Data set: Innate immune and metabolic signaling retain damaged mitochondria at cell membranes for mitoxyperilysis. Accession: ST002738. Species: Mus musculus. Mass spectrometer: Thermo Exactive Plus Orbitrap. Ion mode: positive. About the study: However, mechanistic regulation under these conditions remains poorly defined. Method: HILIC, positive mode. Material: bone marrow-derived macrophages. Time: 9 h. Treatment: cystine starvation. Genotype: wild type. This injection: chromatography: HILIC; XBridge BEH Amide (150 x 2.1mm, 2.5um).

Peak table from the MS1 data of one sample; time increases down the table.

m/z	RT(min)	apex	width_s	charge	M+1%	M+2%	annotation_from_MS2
487.2124	22.89	3.8e6	12	1	19	4	C18H35N2O13+
124.0868	23.01	4.0e6	10	-	-	-
155.9741	23.98	8.6e6	75	1	2	24
60.0446	25.19	1.9e7	78	-	-	-
343.1436	26.32	1.3e7	63	2	28	-
124.0242	28.17	1.5e7	113	1	4	16
143.0188	28.17	3.6e6	62	1	3	13
160.0454	28.25	5.8e6	147	-	-	-
142.0348	28.37	1.6e7	135	1	5	1
184.0452	28.37	4.5e6	142	1	13	-
140.0018	30.54	4.0e6	373	1	4	-
158.0124	31.43	6.2e6	431	-	-	-
98.9752	31.55	6.4e6	409	-	-	-
60.0446	33.81	2.7e7	143	-	-	-
271.2624	40.95	5.0e6	617	-	-	-	C17H35O2+
314.3044	40.95	4.4e6	310	-	-	-	C19H40NO2+
60.0446	41.68	3.5e7	312	1	0	1
297.2779	41.76	4.0e6	620	-	-	-
85.0759	41.92	3.7e6	15	1	4	-	C4H9N2+
139.1229	43.26	4.2e6	44	1	9	-
